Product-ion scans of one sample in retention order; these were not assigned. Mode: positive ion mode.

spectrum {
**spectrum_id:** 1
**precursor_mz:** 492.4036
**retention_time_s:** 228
Product m/z	Height
102.129	100
251.047	7
307.111	12
363.173	25
419.236	14
475.297	34
492.405	42
}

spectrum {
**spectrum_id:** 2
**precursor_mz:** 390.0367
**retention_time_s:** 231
Product m/z	Height
149.022	16
149.049	11
181.016	40
223.063	17
255.038	12
355.070	10
355.246	10
355.286	82
355.316	17
373.311	100
}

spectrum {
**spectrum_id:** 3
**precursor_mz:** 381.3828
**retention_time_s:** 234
Product m/z	Height
88.120	21
172.943	100
172.958	16
214.956	41
214.990	17
216.934	22
218.944	17
260.953	26
278.975	15
381.384	74
}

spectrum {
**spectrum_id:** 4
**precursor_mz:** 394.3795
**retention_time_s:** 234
Product m/z	Height
59.063	100
89.065	14
149.023	22
150.025	25
151.028	35
169.038	15
195.122	55
377.297	13
377.330	14
394.378	42
}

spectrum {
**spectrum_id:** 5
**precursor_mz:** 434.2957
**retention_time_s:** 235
Product m/z	Height
323.142	18
374.270	100
392.273	19
392.296	15
399.287	10
399.323	15
417.327	10
}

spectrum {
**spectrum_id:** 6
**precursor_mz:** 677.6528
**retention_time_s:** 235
Product m/z	Height
342.333	100
677.651	12
}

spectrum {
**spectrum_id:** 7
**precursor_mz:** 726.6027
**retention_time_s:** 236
Product m/z	Height
149.023	38
167.035	15
279.157	17
335.127	11
391.282	100
391.311	3
415.271	4
726.604	9
}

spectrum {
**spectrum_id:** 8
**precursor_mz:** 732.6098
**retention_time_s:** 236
Product m/z	Height
173.042	6
285.168	16
397.293	100
415.305	37
732.608	64
}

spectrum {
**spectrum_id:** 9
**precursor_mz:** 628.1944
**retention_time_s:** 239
Product m/z	Height
223.063	22
266.999	14
281.052	16
297.082	9
341.018	15
355.070	85
371.102	100
429.089	16
445.121	27
628.192	72
}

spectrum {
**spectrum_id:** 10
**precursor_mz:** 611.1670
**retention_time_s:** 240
Product m/z	Height
281.053	33
312.923	26
355.067	95
356.074	100
400.946	30
462.925	48
488.933	38
504.904	28
548.895	35
551.016	35
}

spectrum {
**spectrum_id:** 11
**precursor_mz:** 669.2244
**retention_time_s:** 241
Product m/z	Height
59.063	15
279.096	22
427.018	11
502.868	7
548.949	6
562.909	7
564.843	7
578.343	6
609.288	13
669.219	100
}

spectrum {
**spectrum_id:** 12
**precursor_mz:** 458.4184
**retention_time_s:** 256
Product m/z	Height
88.113	29
173.043	15
285.171	9
286.174	12
397.293	8
398.294	100
416.307	32
441.324	9
441.367	10
458.424	27
}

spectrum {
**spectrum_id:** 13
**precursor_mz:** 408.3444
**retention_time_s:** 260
Product m/z	Height
71.087	3
113.133	3
149.023	100
167.034	15
261.148	3
279.160	10
391.285	42
}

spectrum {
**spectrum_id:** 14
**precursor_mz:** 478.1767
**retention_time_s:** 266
Product m/z	Height
88.113	80
207.032	14
221.084	18
223.063	22
266.999	25
281.051	57
297.082	29
355.070	85
371.101	100
478.178	26
}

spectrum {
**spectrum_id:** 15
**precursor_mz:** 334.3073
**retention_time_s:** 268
Product m/z	Height
88.112	3
95.088	2
256.967	2
299.173	2
299.215	4
299.233	3
317.182	5
317.241	4
317.260	4
334.307	100
}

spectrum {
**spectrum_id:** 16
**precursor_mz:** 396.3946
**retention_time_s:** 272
Product m/z	Height
59.063	100
149.023	23
249.073	3
338.342	24
379.213	9
396.394	40
}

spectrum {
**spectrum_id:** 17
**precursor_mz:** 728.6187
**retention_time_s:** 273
Product m/z	Height
113.132	4
149.023	36
167.033	11
261.147	5
279.159	13
391.284	100
}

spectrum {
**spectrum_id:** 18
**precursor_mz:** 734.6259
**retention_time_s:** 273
Product m/z	Height
173.040	5
285.166	12
303.175	4
396.292	4
396.395	4
397.292	100
397.397	7
415.301	27
734.628	47
}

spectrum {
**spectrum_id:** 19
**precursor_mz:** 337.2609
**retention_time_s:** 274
Product m/z	Height
59.061	21
71.084	15
94.080	9
172.952	23
201.049	38
216.945	79
256.967	100
320.300	64
}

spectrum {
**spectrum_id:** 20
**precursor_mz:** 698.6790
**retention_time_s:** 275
Product m/z	Height
360.323	100
361.327	91
}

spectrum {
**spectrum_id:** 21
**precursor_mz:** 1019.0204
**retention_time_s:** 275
Product m/z	Height
343.346	4
344.350	100
681.683	77
1019.016	15
}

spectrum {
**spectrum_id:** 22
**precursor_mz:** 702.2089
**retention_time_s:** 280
Product m/z	Height
223.064	10
281.051	17
297.081	9
341.019	23
355.072	58
371.101	52
429.085	36
445.121	40
667.174	12
702.213	100
}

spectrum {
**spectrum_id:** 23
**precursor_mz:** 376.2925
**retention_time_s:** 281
Product m/z	Height
256.964	78
267.265	17
277.218	14
295.227	24
316.005	25
341.266	12
341.284	10
359.240	8
359.310	14
376.297	100
}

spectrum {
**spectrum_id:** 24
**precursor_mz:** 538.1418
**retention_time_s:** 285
Product m/z	Height
207.032	23
223.064	66
225.043	12
281.052	98
297.083	13
299.064	33
400.984	15
503.107	29
521.119	100
538.149	44
}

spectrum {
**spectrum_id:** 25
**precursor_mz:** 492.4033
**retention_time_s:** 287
Product m/z	Height
102.129	100
251.048	9
307.110	13
363.172	25
419.231	23
475.172	3
475.296	38
492.405	48
}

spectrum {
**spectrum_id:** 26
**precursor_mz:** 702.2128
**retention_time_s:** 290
Product m/z	Height
223.063	14
266.999	10
281.051	17
341.018	24
355.070	61
371.099	67
429.088	40
445.120	38
667.174	13
702.212	100
}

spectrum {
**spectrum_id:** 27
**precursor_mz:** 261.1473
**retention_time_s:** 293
Product m/z	Height
98.975	100
99.979	28
140.002	20
140.999	37
158.995	26
159.034	22
160.040	25
201.063	24
226.182	31
261.150	28
}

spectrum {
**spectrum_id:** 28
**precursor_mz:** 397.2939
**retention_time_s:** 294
Product m/z	Height
149.022	26
150.026	9
155.030	4
173.042	27
216.941	3
256.961	9
285.164	27
380.222	5
380.313	5
397.291	100
}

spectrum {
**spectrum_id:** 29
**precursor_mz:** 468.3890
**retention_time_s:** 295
Product m/z	Height
89.064	5
89.116	5
133.087	28
134.162	8
149.021	25
197.953	2
215.911	8
283.173	64
451.359	32
468.396	100
}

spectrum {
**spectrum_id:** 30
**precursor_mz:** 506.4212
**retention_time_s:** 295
Product m/z	Height
88.113	98
116.141	15
116.153	4
403.083	5
446.225	10
471.248	10
506.415	100
}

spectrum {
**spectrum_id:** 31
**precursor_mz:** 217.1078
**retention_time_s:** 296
Product m/z	Height
54.988	14
98.976	100
111.045	10
116.986	9
155.074	18
156.978	12
157.020	33
158.011	41
173.085	21
175.035	12
}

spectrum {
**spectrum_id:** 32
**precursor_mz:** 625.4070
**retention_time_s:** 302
Product m/z	Height
105.069	13
105.077	5
149.025	2
417.026	1
505.025	8
565.165	15
625.405	100
}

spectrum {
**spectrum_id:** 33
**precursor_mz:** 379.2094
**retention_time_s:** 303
Product m/z	Height
149.024	20
172.944	13
214.954	100
214.987	10
232.966	14
256.968	29
256.999	18
257.975	9
275.015	23
319.004	9
}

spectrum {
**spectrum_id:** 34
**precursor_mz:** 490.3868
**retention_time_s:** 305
Product m/z	Height
100.114	54
239.160	2
371.238	14
371.335	4
388.007	7
473.139	5
473.158	5
490.386	100
}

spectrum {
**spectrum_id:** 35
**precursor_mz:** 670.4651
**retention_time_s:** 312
Product m/z	Height
119.087	11
280.090	8
280.107	8
385.295	22
501.346	28
519.374	86
610.198	8
653.420	33
653.443	91
670.465	100
}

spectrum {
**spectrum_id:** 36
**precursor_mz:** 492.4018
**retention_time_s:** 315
Product m/z	Height
60.083	3
102.128	100
251.048	10
307.111	14
363.172	30
419.235	17
475.297	32
492.407	48
}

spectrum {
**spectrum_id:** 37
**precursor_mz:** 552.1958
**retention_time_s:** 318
Product m/z	Height
207.032	37
223.064	100
225.043	22
281.052	60
341.019	26
355.070	40
371.101	25
429.089	46
445.119	59
552.198	37
}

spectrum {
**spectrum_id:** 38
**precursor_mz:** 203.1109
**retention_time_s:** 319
Product m/z	Height
83.000	53
101.009	100
119.018	21
143.018	21
143.038	15
143.057	55
161.070	24
161.096	19
186.115	22
203.112	36
}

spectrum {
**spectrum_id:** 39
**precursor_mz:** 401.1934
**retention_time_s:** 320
Product m/z	Height
88.111	3
149.021	3
289.056	7
289.069	3
296.956	6
314.961	3
341.362	15
365.325	3
383.331	4
401.195	100
}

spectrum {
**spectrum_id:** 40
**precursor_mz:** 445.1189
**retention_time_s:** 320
Product m/z	Height
254.949	17
315.006	18
322.923	6
324.989	37
341.016	100
385.045	27
428.377	29
429.081	7
429.093	21
429.108	14
}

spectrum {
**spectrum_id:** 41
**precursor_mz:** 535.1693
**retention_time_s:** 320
Product m/z	Height
223.067	16
223.128	11
256.959	37
274.977	10
310.889	34
327.049	11
346.945	11
355.087	24
363.170	11
414.954	100
}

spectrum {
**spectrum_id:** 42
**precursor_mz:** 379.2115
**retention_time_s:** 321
Product m/z	Height
149.023	24
172.941	14
214.954	100
232.960	12
256.961	13
257.006	13
258.948	10
258.966	20
275.021	10
276.965	26
}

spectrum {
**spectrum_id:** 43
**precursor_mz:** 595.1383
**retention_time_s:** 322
Product m/z	Height
59.063	53
256.969	32
281.054	51
297.084	33
412.821	31
414.917	31
414.954	70
432.970	40
472.877	100
474.983	50
}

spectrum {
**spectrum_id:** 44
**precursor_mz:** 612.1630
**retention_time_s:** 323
Product m/z	Height
207.031	10
223.063	34
281.051	98
297.083	66
299.061	34
355.070	100
373.080	14
505.086	8
595.135	31
612.163	98
}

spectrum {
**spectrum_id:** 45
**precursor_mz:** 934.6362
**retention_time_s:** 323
Product m/z	Height
415.173	10
471.238	18
527.301	16
581.233	8
583.368	14
675.352	8
693.359	22
749.434	22
861.524	11
934.639	100
}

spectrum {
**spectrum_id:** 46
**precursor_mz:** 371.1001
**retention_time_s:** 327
Product m/z	Height
59.062	27
129.051	50
259.195	26
265.019	39
266.995	83
268.262	39
268.968	26
355.066	45
355.086	79
371.098	100
}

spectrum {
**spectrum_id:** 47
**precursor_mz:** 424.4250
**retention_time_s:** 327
Product m/z	Height
59.063	100
89.064	11
133.084	9
149.023	14
195.123	4
219.979	4
239.150	42
320.046	8
407.288	11
407.339	37
}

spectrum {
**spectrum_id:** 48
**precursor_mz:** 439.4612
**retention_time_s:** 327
Product m/z	Height
88.113	80
88.123	23
100.112	32
178.119	43
214.955	100
239.146	37
240.154	37
274.971	40
378.999	47
422.271	49
}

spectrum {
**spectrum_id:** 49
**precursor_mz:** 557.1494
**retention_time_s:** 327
Product m/z	Height
74.051	3
358.071	8
358.091	3
360.081	6
374.093	13
375.109	3
434.079	10
557.156	100
}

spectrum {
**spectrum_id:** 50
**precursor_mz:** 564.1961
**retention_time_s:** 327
Product m/z	Height
223.060	31
225.042	33
266.993	23
281.055	94
341.026	35
355.069	100
355.080	29
371.109	83
429.081	39
445.126	67
}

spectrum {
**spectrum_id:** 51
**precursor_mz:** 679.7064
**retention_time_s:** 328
Product m/z	Height
340.358	100
401.195	8
}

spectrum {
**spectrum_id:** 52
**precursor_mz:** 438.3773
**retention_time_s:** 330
Product m/z	Height
89.061	14
133.087	17
149.023	11
239.149	100
256.968	12
257.967	10
397.297	32
415.301	11
421.353	58
438.376	100
}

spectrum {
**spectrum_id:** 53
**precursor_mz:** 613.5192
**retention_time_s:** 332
Product m/z	Height
281.049	4
282.049	4
297.081	2
298.081	2
327.289	12
355.070	3
356.071	5
476.003	2
596.137	4
613.517	100
}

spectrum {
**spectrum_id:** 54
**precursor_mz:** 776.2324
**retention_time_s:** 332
Product m/z	Height
281.050	16
297.083	6
341.017	13
355.070	42
371.101	43
429.089	22
445.120	22
503.107	14
741.195	16
776.232	100
}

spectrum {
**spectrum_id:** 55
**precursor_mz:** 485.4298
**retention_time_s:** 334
Product m/z	Height
59.062	100
172.982	28
232.997	11
240.234	22
450.433	60
468.435	31
468.450	15
}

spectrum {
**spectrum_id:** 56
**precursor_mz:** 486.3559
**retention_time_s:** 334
Product m/z	Height
59.064	19
149.033	6
260.010	24
486.351	100
}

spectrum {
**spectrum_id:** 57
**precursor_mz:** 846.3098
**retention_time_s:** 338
Product m/z	Height
88.114	65
163.065	11
201.038	25
579.530	86
784.151	100
846.304	78
}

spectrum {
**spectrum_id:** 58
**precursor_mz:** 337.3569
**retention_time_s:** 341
Product m/z	Height
59.061	18
98.975	22
207.157	24
209.137	28
214.951	20
216.947	38
256.969	22
266.188	29
279.095	55
337.359	100
}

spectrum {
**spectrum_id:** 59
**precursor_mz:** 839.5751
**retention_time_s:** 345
Product m/z	Height
579.533	100
822.547	11
839.573	15
}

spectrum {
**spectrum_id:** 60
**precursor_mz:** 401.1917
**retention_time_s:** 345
Product m/z	Height
88.115	5
157.108	1
281.004	3
289.070	10
296.948	5
296.974	1
301.143	1
314.990	3
341.088	6
401.195	100
}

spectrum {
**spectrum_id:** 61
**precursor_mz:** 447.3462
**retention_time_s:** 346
Product m/z	Height
85.105	5
141.169	12
149.023	91
167.035	31
280.971	14
298.967	11
307.187	20
387.222	13
430.382	44
447.346	100
}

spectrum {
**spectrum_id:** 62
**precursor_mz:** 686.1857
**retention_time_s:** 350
Product m/z	Height
223.065	7
266.999	8
281.051	13
341.016	8
355.069	53
371.101	43
429.086	13
563.065	6
579.093	6
686.183	100
}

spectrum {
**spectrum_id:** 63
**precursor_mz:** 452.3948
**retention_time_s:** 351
Product m/z	Height
59.063	12
89.061	16
133.083	11
239.149	82
392.018	10
392.175	10
417.330	10
435.365	44
435.388	9
452.399	100
}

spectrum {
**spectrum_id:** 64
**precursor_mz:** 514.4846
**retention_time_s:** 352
Product m/z	Height
88.113	49
109.066	13
167.067	9
181.050	77
213.078	50
227.092	14
465.355	100
497.374	66
497.447	7
514.482	54
}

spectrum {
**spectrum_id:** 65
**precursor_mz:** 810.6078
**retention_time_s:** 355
Product m/z	Height
627.541	10
751.534	40
810.604	100
}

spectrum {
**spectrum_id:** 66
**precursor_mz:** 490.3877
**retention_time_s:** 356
Product m/z	Height
83.087	8
88.114	5
100.113	53
149.025	5
371.241	18
391.277	10
473.127	7
473.155	6
473.308	8
490.392	100
}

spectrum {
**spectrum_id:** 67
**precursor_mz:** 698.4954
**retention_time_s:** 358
Product m/z	Height
119.086	20
267.270	23
413.320	27
413.336	11
529.394	44
547.400	92
636.174	9
663.154	9
681.474	100
698.506	93
}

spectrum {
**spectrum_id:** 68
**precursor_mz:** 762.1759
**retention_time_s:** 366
Product m/z	Height
184.073	16
460.955	16
534.967	90
549.027	16
623.042	51
655.102	47
711.113	28
727.146	24
745.152	52
762.185	100
}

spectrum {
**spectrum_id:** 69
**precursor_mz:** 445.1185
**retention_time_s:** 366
Product m/z	Height
147.067	16
185.117	35
296.993	22
315.257	14
324.989	37
341.020	100
359.022	15
428.382	53
429.100	95
445.120	86
}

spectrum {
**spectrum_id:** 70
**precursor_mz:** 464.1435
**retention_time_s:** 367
Product m/z	Height
73.050	7
74.099	12
326.985	8
341.021	16
343.014	68
361.027	13
431.087	44
447.115	100
447.348	19
464.148	31
}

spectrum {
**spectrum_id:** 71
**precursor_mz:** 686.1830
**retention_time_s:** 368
Product m/z	Height
223.063	10
266.998	7
281.051	22
297.081	10
299.062	5
355.068	72
371.101	50
373.081	5
429.088	13
686.180	100
}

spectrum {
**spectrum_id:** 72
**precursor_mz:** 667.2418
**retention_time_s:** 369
Product m/z	Height
59.063	41
667.238	100
}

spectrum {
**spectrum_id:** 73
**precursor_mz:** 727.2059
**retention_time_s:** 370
Product m/z	Height
59.063	20
337.104	7
540.540	12
681.451	3
727.197	100
}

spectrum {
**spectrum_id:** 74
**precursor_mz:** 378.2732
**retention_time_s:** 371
Product m/z	Height
162.948	21
180.956	4
240.024	3
257.965	9
264.269	15
308.232	4
361.294	5
363.267	6
369.269	28
378.275	100
}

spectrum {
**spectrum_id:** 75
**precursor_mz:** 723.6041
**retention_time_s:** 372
Product m/z	Height
184.076	3
185.076	2
534.537	2
540.529	17
664.524	32
723.595	100
}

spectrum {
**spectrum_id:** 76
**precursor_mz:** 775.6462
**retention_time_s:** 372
Product m/z	Height
184.073	23
717.588	100
775.642	12
}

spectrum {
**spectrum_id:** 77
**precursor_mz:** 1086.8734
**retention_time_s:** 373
Product m/z	Height
184.072	12
556.515	3
680.473	3
680.505	8
717.590	93
718.592	9
728.576	3
739.570	55
740.573	7
1086.864	100
}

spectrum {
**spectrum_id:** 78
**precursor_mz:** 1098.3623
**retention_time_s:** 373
Product m/z	Height
557.514	5
680.498	12
681.496	7
739.570	84
740.576	57
1098.364	100
}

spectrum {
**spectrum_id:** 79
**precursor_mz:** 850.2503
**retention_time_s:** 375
Product m/z	Height
281.051	6
297.082	3
341.018	8
355.069	34
371.101	27
429.089	13
445.119	17
503.107	5
815.211	14
850.249	100
}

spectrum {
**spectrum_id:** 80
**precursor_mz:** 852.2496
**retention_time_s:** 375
Product m/z	Height
355.070	14
356.070	7
357.068	10
371.102	10
372.101	6
373.101	8
445.120	5
447.117	6
817.213	12
852.246	100
}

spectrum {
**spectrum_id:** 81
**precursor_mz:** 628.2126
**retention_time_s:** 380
Product m/z	Height
281.049	29
283.048	26
343.018	18
355.073	19
415.040	14
417.035	44
505.105	89
521.137	100
611.188	47
628.211	41
}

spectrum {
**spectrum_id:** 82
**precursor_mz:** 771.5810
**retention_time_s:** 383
Product m/z	Height
579.534	7
580.539	39
581.540	30
582.544	100
754.555	14
771.581	19
}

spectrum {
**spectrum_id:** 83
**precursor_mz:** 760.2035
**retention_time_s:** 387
Product m/z	Height
415.031	12
460.951	30
475.009	16
549.020	29
579.539	8
637.091	100
653.125	72
725.163	11
743.169	24
760.199	75
}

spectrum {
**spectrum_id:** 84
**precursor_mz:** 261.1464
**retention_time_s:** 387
Product m/z	Height
98.977	100
99.980	13
140.002	21
141.006	36
141.040	38
158.996	44
160.002	20
201.025	20
226.179	40
244.188	11
}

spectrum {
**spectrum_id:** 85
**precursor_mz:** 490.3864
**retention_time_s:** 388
Product m/z	Height
83.084	9
88.112	8
100.114	48
149.027	4
291.167	15
371.244	12
393.328	28
430.232	4
490.392	100
}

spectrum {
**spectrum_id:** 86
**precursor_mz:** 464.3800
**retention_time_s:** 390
Product m/z	Height
74.097	45
149.024	11
149.049	10
223.059	11
341.026	11
343.014	20
431.083	8
447.116	32
447.351	23
464.375	100
}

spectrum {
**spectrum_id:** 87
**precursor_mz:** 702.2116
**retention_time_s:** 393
Product m/z	Height
281.053	21
341.024	28
355.072	30
400.981	25
475.008	65
563.064	31
595.133	73
667.167	29
685.181	22
702.214	100
}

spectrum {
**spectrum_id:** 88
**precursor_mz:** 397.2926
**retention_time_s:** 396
Product m/z	Height
149.022	9
155.031	15
173.042	24
214.953	4
256.963	22
285.165	24
294.960	8
303.177	4
380.216	5
397.293	100
}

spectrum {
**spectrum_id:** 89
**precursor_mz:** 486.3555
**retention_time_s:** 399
Product m/z	Height
57.035	2
59.065	7
88.113	41
322.014	2
426.324	7
451.406	8
486.359	100
}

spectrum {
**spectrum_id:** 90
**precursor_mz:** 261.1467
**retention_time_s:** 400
Product m/z	Height
98.975	100
99.979	42
141.004	45
158.996	24
159.047	34
159.996	17
160.040	20
200.058	40
201.060	15
226.151	16
}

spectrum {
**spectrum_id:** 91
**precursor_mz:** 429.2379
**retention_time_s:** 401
Product m/z	Height
88.110	3
149.025	6
369.191	9
383.327	19
383.352	2
429.241	100
}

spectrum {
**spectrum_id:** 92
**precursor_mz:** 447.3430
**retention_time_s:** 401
Product m/z	Height
141.166	17
149.024	100
165.094	11
167.034	49
289.185	19
296.962	19
298.982	19
387.205	11
406.317	20
412.340	11
}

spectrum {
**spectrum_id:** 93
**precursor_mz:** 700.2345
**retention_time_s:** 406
Product m/z	Height
266.999	10
281.050	19
355.069	71
371.101	64
400.983	12
415.036	9
489.052	8
577.124	15
593.155	56
700.232	100
}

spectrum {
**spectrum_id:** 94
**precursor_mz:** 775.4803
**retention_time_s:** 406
Product m/z	Height
445.203	15
463.214	12
715.458	100
733.469	6
775.481	10
}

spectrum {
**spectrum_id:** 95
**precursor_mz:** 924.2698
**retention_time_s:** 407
Product m/z	Height
281.051	4
341.017	7
355.069	23
371.100	22
429.088	19
445.119	14
503.104	3
519.134	3
889.231	13
924.266	100
}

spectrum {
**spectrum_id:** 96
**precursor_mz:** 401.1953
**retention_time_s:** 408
Product m/z	Height
88.112	3
141.051	3
289.066	11
296.948	2
296.965	1
341.094	2
341.108	2
356.951	1
383.331	3
401.192	100
}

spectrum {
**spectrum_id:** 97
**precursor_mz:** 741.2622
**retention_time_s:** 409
Product m/z	Height
59.064	66
59.071	25
351.234	21
579.508	45
579.538	100
}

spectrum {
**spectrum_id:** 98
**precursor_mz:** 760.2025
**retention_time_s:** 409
Product m/z	Height
223.064	7
266.998	4
281.049	11
341.019	5
355.069	36
371.099	41
429.087	9
445.119	4
653.104	6
760.195	100
}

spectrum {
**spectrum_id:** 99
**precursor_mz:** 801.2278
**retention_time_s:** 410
Product m/z	Height
59.063	22
392.284	14
607.569	3
801.235	100
}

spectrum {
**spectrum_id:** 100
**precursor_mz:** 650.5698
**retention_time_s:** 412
Product m/z	Height
88.114	28
563.416	30
570.461	2
650.568	100
}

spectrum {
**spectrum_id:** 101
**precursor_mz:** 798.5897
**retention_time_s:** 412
Product m/z	Height
149.024	15
167.035	5
279.161	7
391.284	100
607.563	12
608.567	18
609.570	76
781.566	3
781.593	3
798.600	18
}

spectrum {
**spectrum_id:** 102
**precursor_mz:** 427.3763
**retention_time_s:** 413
Product m/z	Height
185.113	100
245.013	35
386.132	67
409.307	46
}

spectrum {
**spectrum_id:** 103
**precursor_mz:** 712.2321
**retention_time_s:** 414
Product m/z	Height
281.050	9
297.079	7
341.019	10
355.056	5
355.074	40
359.061	3
371.101	30
429.086	21
445.127	9
712.225	100
}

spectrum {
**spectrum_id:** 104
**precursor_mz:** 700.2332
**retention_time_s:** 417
Product m/z	Height
281.049	28
341.018	27
355.069	70
371.103	71
429.089	35
445.121	54
580.534	24
601.509	15
602.522	27
700.231	100
}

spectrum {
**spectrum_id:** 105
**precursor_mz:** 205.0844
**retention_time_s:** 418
Product m/z	Height
84.997	35
103.005	100
118.088	75
124.087	24
145.053	66
146.104	40
163.062	70
163.967	93
188.085	23
188.979	30
}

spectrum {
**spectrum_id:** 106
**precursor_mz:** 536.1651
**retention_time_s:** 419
Product m/z	Height
147.066	8
221.085	5
281.051	78
299.063	16
326.966	13
341.017	9
415.035	22
503.107	35
519.138	24
536.164	100
}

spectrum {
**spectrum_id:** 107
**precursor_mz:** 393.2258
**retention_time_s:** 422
Product m/z	Height
71.088	6
149.023	100
150.027	84
151.028	55
167.033	14
168.039	8
169.038	8
280.163	7
281.167	9
393.220	6
}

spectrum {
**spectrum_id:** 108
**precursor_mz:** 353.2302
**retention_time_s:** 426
Product m/z	Height
59.062	3
86.095	1
232.921	2
353.230	100
}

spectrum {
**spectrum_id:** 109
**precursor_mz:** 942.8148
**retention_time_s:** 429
Product m/z	Height
264.268	12
516.509	6
534.521	100
552.531	45
}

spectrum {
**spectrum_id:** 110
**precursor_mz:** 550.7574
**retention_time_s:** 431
Product m/z	Height
264.256	35
534.522	100
}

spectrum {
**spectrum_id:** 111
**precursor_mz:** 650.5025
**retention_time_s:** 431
Product m/z	Height
334.243	22
352.251	13
352.287	1
394.266	3
412.275	2
517.467	5
572.453	1
572.480	4
590.475	6
650.501	100
}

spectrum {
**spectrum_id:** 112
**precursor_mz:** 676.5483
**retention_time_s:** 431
Product m/z	Height
264.271	2
309.211	4
334.243	14
352.256	12
387.287	3
433.264	10
492.345	40
541.410	8
604.496	3
676.540	100
}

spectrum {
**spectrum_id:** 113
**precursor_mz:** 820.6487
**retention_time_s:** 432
Product m/z	Height
184.073	13
762.600	100
820.653	20
}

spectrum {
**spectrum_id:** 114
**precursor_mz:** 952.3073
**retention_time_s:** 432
Product m/z	Height
184.072	2
492.343	21
541.419	7
676.543	75
676.578	2
677.034	4
762.598	14
860.741	26
880.754	5
952.304	100
}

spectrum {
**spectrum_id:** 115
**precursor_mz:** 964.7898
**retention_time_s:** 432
Product m/z	Height
413.264	25
574.517	100
860.598	9
964.797	56
}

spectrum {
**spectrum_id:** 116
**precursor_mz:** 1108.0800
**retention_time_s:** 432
Product m/z	Height
264.270	14
534.525	33
535.531	70
536.529	100
537.532	66
538.534	22
553.540	45
554.542	62
555.541	45
763.606	18
}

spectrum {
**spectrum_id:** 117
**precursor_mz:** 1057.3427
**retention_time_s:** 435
Product m/z	Height
492.344	14
646.447	7
762.592	3
763.605	8
781.574	100
782.076	14
784.579	4
800.544	8
924.517	5
1057.336	95
}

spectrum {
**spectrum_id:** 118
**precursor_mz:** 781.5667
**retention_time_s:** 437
Product m/z	Height
230.249	2
253.253	2
296.303	2
492.274	2
492.346	19
579.535	28
646.442	6
741.475	3
751.511	2
781.574	100
}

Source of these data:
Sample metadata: run type: standard; method: reversed phase LC-QTOF; material: lipid standards
Study: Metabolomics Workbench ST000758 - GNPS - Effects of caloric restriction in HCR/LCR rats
